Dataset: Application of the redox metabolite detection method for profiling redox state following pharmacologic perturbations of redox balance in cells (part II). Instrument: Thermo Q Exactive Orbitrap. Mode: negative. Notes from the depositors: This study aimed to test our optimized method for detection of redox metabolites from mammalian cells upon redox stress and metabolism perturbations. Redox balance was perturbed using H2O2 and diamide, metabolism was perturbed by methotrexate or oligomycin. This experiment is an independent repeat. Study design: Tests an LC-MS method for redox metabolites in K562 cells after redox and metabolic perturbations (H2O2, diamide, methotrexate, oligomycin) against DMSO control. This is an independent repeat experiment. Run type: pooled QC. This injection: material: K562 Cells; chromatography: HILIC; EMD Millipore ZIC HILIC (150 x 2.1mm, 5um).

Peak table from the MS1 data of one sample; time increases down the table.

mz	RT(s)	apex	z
118.041	198	7.8e4	-
154.967	198	6.6e4	-
227.072	198	6.3e4	-
303.108	198	5.8e4	-
227.140	198	5.7e4	-
575.093	199	1.5e5	-
260.923	200	5.4e5	-
392.987	200	4.4e5	1
204.981	200	3.4e5	-
216.933	200	3.2e5	-
462.900	200	2.0e5	-
211.061	200	1.8e5	-
133.042	200	1.4e5	-
323.909	200	1.4e5	-
399.956	200	1.2e5	-
148.999	200	1.1e5	-
168.013	200	1.1e5	-
191.020	200	1.1e5	-
242.013	200	1.0e5	-
290.979	200	9.2e4	-
151.001	200	5.7e4	-
230.138	202	6.1e4	-
351.103	203	9.2e5	1
118.005	203	2.4e5	-
363.109	203	2.4e5	1
270.008	203	2.1e5	-
493.997	203	1.3e5	-
373.085	203	9.5e4	-
223.980	203	9.3e4	-
404.166	203	8.8e4	-
167.058	203	8.8e4	-
248.973	203	8.1e4	-
301.995	203	7.6e4	-
321.985	203	5.8e4	-
227.104	203	5.8e4	-
73.030	205	4.5e5	-
200.966	205	2.7e5	-
89.024	205	2.6e5	-
150.986	205	2.4e5	-
117.019	205	2.3e5	-
145.051	205	2.2e5	-
343.096	205	9.6e4	-
413.960	205	9.0e4	-
465.900	205	8.9e4	-
414.920	205	8.9e4	-
660.010	205	7.5e4	-
354.962	205	7.0e4	-
375.940	205	6.7e4	-
371.067	205	6.2e4	-
672.911	206	7.9e4	-
448.919	207	9.0e5	-
400.949	207	4.5e5	-
552.936	207	3.8e5	1
307.961	207	3.2e5	-
167.989	207	2.7e5	-
267.091	207	2.6e5	-
367.981	207	2.0e5	-
229.130	207	1.8e5	-
180.996	207	1.6e5	-
488.912	207	1.5e5	-
340.204	207	1.2e5	-
281.089	207	1.1e5	-
80.980	207	9.9e4	-
249.150	207	9.6e4	-
687.205	207	9.3e4	-
228.205	207	9.3e4	-
243.135	207	8.5e4	-
292.192	207	7.5e4	-
267.233	207	7.2e4	-
313.165	207	6.3e4	-
255.089	208	5.4e5	-
426.845	208	8.1e4	-
398.952	209	9.2e5	-
185.960	209	7.4e5	-
275.988	209	2.2e5	-
223.029	209	1.5e5	-
322.981	211	2.1e5	-
427.971	211	2.0e5	-
427.901	211	1.5e5	-
81.988	211	1.3e5	-
379.008	211	1.2e5	-
524.867	211	8.9e4	-
404.930	212	2.0e5	-
527.864	213	4.6e5	-
122.995	213	3.6e5	-
127.968	213	2.7e5	-
120.009	213	2.6e5	-
638.028	213	1.9e5	-
230.962	213	1.8e5	-
309.958	213	1.3e5	-
256.092	213	1.2e5	-
426.993	214	2.3e5	-
308.116	215	8.7e5	-
81.046	215	7.8e5	-
150.056	215	6.5e5	-
290.957	215	6.3e5	-
136.994	215	5.1e5	-
108.975	215	4.1e5	-
125.997	215	3.2e5	-
231.955	215	2.3e5	-
309.108	215	2.3e5	-
308.959	215	2.1e5	-
426.709	215	2.1e5	-
96.999	215	1.7e5	-
366.970	215	1.3e5	-
190.970	217	5.1e5	-
200.956	217	3.1e5	-
528.858	217	2.8e5	-
235.170	217	2.0e5	-
279.233	217	1.8e5	-
268.046	219	4.1e5	-
153.007	220	1.0e6	-
155.976	220	9.3e5	-
152.982	220	7.6e5	-
184.968	220	7.3e5	-
141.955	220	6.6e5	-
106.736	220	6.5e5	-
383.951	220	5.2e5	-
384.943	220	4.2e5	-
97.983	220	3.0e5	-
263.955	220	1.9e5	-
138.968	222	9.3e5	-
155.963	222	9.2e5	-
139.964	222	8.7e5	-
431.932	222	4.2e5	-
140.971	222	3.5e5	-
335.947	222	3.4e5	-
293.953	222	3.2e5	-
144.959	222	3.2e5	-
100.986	222	3.0e5	-
81.988	222	2.2e5	-
258.978	222	1.9e5	-
427.909	223	2.2e5	-
92.014	224	8.2e5	-
105.022	224	5.6e5	-
302.967	224	5.3e5	-
366.971	224	3.9e5	-
241.218	224	2.5e5	-
340.963	224	1.6e5	-
187.960	226	8.3e5	-
333.092	226	6.9e5	-
95.014	226	4.9e5	-
291.949	226	4.8e5	-
84.975	226	3.8e5	-
342.599	226	2.3e5	-
184.970	228	8.8e5	-
154.993	228	5.8e5	-
153.986	228	3.5e5	-
109.983	232	7.7e5	-
229.993	234	1.0e6	-
243.985	234	6.0e5	-
492.933	241	1.0e6	-
260.970	241	7.4e5	-
235.977	245	9.8e5	-
396.934	246	6.8e5	-
307.112	255	4.7e5	-
235.977	265	4.9e5	-
396.039	276	5.9e5	-
123.999	287	1.1e6	-
197.982	287	5.5e5	-
352.982	287	5.4e5	-
335.017	289	7.9e5	-
281.249	290	1.0e6	-
325.185	290	7.7e5	-
395.990	290	6.9e5	-
395.030	290	5.6e5	-
342.097	290	5.3e5	-
283.264	291	6.4e5	-
306.963	292	5.2e5	-
394.871	292	4.7e5	-
382.967	292	3.4e5	-
144.067	294	8.8e5	-
257.956	294	5.4e5	-
258.011	294	3.7e5	-
88.105	294	3.1e5	-
173.007	296	6.4e5	-
258.029	296	6.3e5	-
394.751	296	5.2e5	-
188.984	296	5.0e5	-
257.868	296	4.6e5	-
495.893	296	4.4e5	-
813.927	298	1.0e6	1
395.174	298	8.3e5	-
81.046	298	6.3e5	-
306.967	298	6.1e5	-
257.934	298	4.2e5	-
241.217	298	4.1e5	-
394.893	298	3.5e5	-
286.972	298	3.2e5	-
111.994	300	6.7e5	-
421.227	300	5.6e5	-
227.202	300	5.6e5	-
95.014	300	5.2e5	-
231.012	300	4.2e5	-
606.054	300	3.3e5	-
592.003	300	3.3e5	-
278.984	300	2.1e5	-
399.961	300	2.0e5	-
171.103	302	4.1e5	-
257.959	302	3.8e5	-
